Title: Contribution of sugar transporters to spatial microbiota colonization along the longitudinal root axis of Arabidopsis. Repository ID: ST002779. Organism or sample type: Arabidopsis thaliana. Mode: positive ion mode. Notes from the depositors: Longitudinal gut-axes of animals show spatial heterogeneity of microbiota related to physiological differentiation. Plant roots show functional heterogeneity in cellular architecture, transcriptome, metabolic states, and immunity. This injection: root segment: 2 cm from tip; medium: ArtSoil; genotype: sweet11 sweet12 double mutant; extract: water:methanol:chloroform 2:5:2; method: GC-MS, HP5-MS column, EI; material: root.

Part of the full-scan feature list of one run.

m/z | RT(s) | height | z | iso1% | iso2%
301.2 | 1435 | 1.9e3 | - | - | -
124.0 | 1435 | 1.7e3 | - | - | -
98.0 | 1435 | 1.6e3 | - | - | -
345.2 | 1435 | 1.5e3 | - | - | -
250.0 | 1435 | 1.5e3 | - | - | -
188.1 | 1435 | 1.4e3 | - | - | -
68.0 | 1435 | 1.4e3 | - | - | -
173.1 | 1435 | 1.0e4 | - | - | -
203.1 | 1435 | 9.2e3 | - | - | -
111.1 | 1435 | 9.1e3 | 1 | 15 | -
123.1 | 1435 | 9.0e3 | 1 | 13 | -
146.1 | 1435 | 8.2e3 | - | - | -
83.1 | 1435 | 7.4e3 | - | - | -
117.0 | 1435 | 7.3e3 | - | - | -
67.0 | 1435 | 6.9e3 | - | - | -
137.1 | 1435 | 6.9e3 | 1 | 19 | -
355.2 | 1435 | 6.7e3 | - | - | -
157.1 | 1435 | 6.2e3 | - | - | -
199.1 | 1435 | 5.6e3 | - | - | -
132.1 | 1435 | 5.4e3 | - | - | -
125.1 | 1435 | 5.1e3 | - | - | -
171.1 | 1435 | 4.9e3 | - | - | -
259.2 | 1435 | 4.9e3 | 1 | 25 | -
144.1 | 1435 | 4.5e3 | - | - | -
151.1 | 1435 | 4.3e3 | - | - | -
136.1 | 1435 | 4.1e3 | - | - | -
195.0 | 1435 | 3.9e3 | - | - | -
94.0 | 1435 | 3.7e3 | - | - | -
227.1 | 1435 | 3.4e3 | - | - | -
273.2 | 1435 | 3.3e3 | - | - | -
302.2 | 1435 | 3.2e3 | - | - | -
274.2 | 1435 | 3.2e3 | - | - | -
110.0 | 1435 | 3.0e3 | - | - | -
235.1 | 1435 | 3.0e3 | - | - | -
200.1 | 1435 | 2.8e3 | - | - | -
231.1 | 1435 | 2.7e3 | - | - | -
172.1 | 1435 | 2.7e3 | - | - | -
204.1 | 1435 | 2.4e3 | - | - | -
92.0 | 1435 | 2.4e3 | - | - | -
183.1 | 1435 | 2.2e3 | - | - | -
